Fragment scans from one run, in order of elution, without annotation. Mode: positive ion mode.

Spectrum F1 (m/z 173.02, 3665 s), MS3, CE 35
115.058 100
117.002 81

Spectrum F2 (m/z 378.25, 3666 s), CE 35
143.092 11
144.936 13
163.079 20
165.090 10
175.210 12
195.156 14
225.028 14
237.094 11
246.054 10
288.976 22
297.167 12
342.871 41
360.101 100
361.017 88

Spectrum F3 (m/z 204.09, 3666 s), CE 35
95.942 13
114.006 50
125.988 49
127.006 9
137.934 18
144.017 100
144.953 12
149.928 9
156.020 19
168.015 91
186.100 51

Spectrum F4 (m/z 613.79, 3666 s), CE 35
439.397 12
495.124 13
523.133 18
525.510 24
532.926 23
539.328 9
550.182 9
563.642 100
566.727 14
567.788 73
577.180 21
584.282 62
595.420 41
596.500 9

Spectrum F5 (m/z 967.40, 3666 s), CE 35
339.195 40
393.309 49
569.590 33
637.184 81
736.282 15
958.490 100

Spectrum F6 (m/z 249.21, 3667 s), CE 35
116.928 11
172.894 100
175.143 8
203.094 4
213.109 10
231.134 44

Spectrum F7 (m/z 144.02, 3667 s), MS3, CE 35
125.978 100

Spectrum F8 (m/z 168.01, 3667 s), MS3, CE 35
97.063 18
98.194 10
107.847 5
110.048 100
126.019 48
126.836 10
137.969 49
149.794 66

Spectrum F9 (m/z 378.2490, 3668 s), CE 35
133.098 26
135.063 33
153.148 39
154.914 29
190.970 17
219.211 18
288.814 44
297.170 52
307.186 19
315.166 32
317.146 20
343.216 30
360.274 100
361.114 42

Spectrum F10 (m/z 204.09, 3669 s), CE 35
96.024 8
113.897 43
125.934 46
126.929 4
137.954 29
144.009 83
144.999 6
156.009 16
161.944 6
167.953 100
186.080 48
187.048 5

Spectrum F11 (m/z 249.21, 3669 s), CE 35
116.878 8
158.883 4
172.981 100
174.788 28
189.058 5
203.237 10
207.074 7
231.030 32

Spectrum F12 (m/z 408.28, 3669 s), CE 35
228.132 55
259.183 68
267.802 38
276.231 33
278.195 25
287.843 22
359.091 65
376.035 50
391.243 100

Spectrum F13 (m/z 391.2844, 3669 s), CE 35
122.846 25
148.992 88
193.013 24
206.135 25
226.224 22
279.285 40
280.031 41
341.200 31
342.970 59
343.659 38
356.985 21
374.207 63
375.011 39
383.727 100

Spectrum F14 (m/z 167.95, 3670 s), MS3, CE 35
98.732 9
107.874 16
109.812 64
122.080 11
126.086 100
126.992 8
150.015 95

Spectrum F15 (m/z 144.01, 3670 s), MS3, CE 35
125.990 100

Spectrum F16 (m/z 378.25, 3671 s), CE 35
144.938 16
161.098 17
222.193 12
270.164 13
277.333 14
288.993 14
311.186 23
329.264 23
342.108 13
342.852 85
347.374 19
357.246 18
360.185 100
361.160 89

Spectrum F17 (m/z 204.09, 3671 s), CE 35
95.931 13
113.895 61
125.922 46
126.973 5
138.034 19
144.044 100
145.078 6
150.080 8
155.995 19
162.130 4
167.905 99
186.087 48
187.097 5

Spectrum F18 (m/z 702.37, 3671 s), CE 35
205.056 28
247.108 33
273.336 26
319.191 100
487.069 39
504.888 48
516.775 36
641.230 35
642.457 57
649.557 42
657.062 21
684.308 71
692.710 22
699.049 61

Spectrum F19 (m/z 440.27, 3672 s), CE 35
197.121 18
201.126 27
259.962 35
265.781 100
324.293 34
339.827 78
370.444 67
394.186 25
409.120 46
422.356 32

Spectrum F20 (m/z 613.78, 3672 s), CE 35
323.291 55
512.533 21
517.141 60
565.947 21
570.425 10
594.848 100

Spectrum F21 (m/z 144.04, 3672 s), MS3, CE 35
125.970 100

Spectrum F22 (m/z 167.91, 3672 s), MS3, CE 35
108.071 12
109.925 100
121.772 5
124.189 9
125.938 87
127.132 12
138.140 5
139.929 9
149.139 9
150.089 75

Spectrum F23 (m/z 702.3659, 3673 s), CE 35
205.148 18
273.057 23
319.153 100
366.874 53
396.231 18
443.930 34
463.403 50
481.087 34
504.994 24
523.500 18
527.651 31
663.968 41
683.960 53
697.645 24

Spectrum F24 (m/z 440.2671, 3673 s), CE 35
158.859 64
195.241 50
274.225 100
297.292 16
302.235 83
343.251 59
379.386 19
387.081 78
394.162 24
405.166 78
422.509 76
423.148 26

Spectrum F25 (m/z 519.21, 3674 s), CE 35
165.036 74
186.853 84
345.075 56
483.036 86
500.309 100

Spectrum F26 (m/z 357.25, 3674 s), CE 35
308.322 6
339.251 100

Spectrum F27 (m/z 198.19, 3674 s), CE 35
80.910 66
82.935 33
90.874 29
97.105 66
99.986 27
107.050 100
114.042 16
121.107 42
139.006 44
142.138 18
155.920 59
161.009 17
178.179 51
180.213 55

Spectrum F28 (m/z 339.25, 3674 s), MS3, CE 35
120.637 5
189.190 13
196.889 6
198.683 4
245.499 5
281.328 4
303.437 6
321.306 100

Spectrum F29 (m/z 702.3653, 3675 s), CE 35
254.852 13
319.374 100
470.522 11
503.327 58
505.202 20
522.724 60
570.485 8
612.358 29
642.482 14
666.376 15
684.213 15

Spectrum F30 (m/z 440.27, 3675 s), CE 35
262.196 34
291.220 22
314.142 31
319.317 14
386.688 17
394.390 17
395.405 7
422.505 56
423.283 17
431.181 100

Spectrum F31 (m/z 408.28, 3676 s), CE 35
137.079 6
162.938 5
318.755 22
320.083 4
341.213 10
355.416 18
359.216 9
390.165 42
391.209 100

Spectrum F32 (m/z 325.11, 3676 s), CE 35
165.085 5
232.934 4
258.830 6
268.087 96
269.266 100
271.242 7
288.987 23
307.028 35

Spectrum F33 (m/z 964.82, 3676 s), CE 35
538.021 10
737.634 100
859.793 12
925.460 28
946.179 10

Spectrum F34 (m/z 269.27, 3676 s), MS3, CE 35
212.062 33
213.167 100
253.242 6

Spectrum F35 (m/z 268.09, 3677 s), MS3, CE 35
212.066 100
252.170 7

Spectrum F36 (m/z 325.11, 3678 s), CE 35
268.187 100
269.301 34
288.717 6
307.191 12

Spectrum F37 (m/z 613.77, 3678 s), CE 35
279.273 31
355.410 37
419.294 58
432.889 65
523.159 47
539.322 26
541.349 30
554.356 42
567.274 100
578.171 59
593.340 29
595.807 62
596.611 38
603.302 56

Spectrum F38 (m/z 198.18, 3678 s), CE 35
69.009 39
80.910 58
82.966 51
93.068 64
100.011 25
106.959 27
111.015 41
114.050 37
121.046 87
125.041 40
128.078 26
156.137 41
162.993 37
180.122 100

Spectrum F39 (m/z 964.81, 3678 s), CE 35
357.367 32
519.283 45
622.062 63
626.345 100
842.880 26
862.972 51
869.473 52
947.316 64

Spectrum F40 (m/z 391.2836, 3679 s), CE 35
147.080 34
148.975 63
167.914 23
213.909 23
229.175 20
261.254 22
279.322 27
279.974 34
289.246 28
291.219 18
301.918 48
343.195 27
374.183 100
375.058 38

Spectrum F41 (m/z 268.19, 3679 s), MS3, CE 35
212.097 100

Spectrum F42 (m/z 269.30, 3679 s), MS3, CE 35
212.123 31
213.141 100
252.975 5

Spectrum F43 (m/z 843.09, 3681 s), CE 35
381.716 61
710.031 99
716.532 77
765.583 100

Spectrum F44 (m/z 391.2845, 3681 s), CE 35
149.068 56
150.047 27
166.997 35
167.836 46
179.217 27
260.733 29
278.814 23
279.930 62
325.138 42
334.175 20
343.206 100
357.054 52
361.024 61
375.153 61

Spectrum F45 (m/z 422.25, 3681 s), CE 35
196.992 37
228.142 18
287.863 25
319.383 22
333.193 34
337.329 85
355.379 55
356.073 25
369.283 25
372.689 23
373.998 16
387.119 21
391.156 58
404.179 100

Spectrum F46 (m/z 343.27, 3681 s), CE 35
307.244 5
325.249 100

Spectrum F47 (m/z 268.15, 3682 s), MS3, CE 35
212.112 100
252.196 7

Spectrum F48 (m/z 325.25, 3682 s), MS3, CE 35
95.024 21
129.796 13
151.289 16
171.163 15
172.916 22
185.026 14
211.205 28
224.991 10
233.226 14
237.866 12
247.348 24
283.238 16
297.238 28
307.261 100

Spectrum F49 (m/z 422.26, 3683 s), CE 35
200.113 26
241.168 35
265.281 48
267.097 36
271.172 30
279.290 50
337.253 95
369.350 77
376.369 34
380.972 49
386.773 68
391.220 62
404.279 100
405.160 52

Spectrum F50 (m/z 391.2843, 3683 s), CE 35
123.149 20
142.877 38
149.056 100
167.055 70
217.016 29
296.879 24
303.010 19
327.309 31
331.871 28
343.221 63
356.398 41
362.807 38
374.187 68
375.346 23

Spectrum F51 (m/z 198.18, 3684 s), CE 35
72.023 8
80.965 39
82.062 7
82.982 84
92.944 7
94.877 23
96.988 60
114.037 32
121.069 23
151.994 7
156.148 9
169.980 7
180.004 100
188.998 14

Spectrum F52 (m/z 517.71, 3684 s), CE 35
226.951 60
278.930 28
301.032 100
336.741 25
359.958 54
437.709 51
438.348 37
472.344 78
475.261 39
481.939 26
486.115 18
487.336 23
499.248 84
500.681 27

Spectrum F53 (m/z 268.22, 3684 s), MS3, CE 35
212.064 100
252.197 5

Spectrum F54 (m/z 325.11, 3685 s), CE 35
268.128 100
269.272 35
307.127 8

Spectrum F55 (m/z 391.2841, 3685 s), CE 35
148.959 92
149.942 55
156.860 15
165.116 27
166.927 36
227.187 16
261.079 35
279.001 29
279.909 61
325.103 57
343.139 68
356.697 15
374.085 100
374.868 28

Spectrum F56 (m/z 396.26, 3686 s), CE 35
140.883 7
157.176 9
167.132 15
211.201 7
253.222 23
284.019 9
291.335 15
306.251 24
335.291 22
336.304 29
351.133 21
360.115 8
378.204 100
387.009 14

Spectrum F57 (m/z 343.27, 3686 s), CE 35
307.080 6
325.256 100

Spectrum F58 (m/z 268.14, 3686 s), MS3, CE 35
212.104 100
252.159 6

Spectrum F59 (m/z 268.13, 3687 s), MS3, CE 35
211.980 100
252.105 10

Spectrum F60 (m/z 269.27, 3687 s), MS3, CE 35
212.138 52
213.067 100
253.016 6

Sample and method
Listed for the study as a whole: food metagenome, blank sample
MS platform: LTQ-FT (Thermo Fisher Scientific)
Run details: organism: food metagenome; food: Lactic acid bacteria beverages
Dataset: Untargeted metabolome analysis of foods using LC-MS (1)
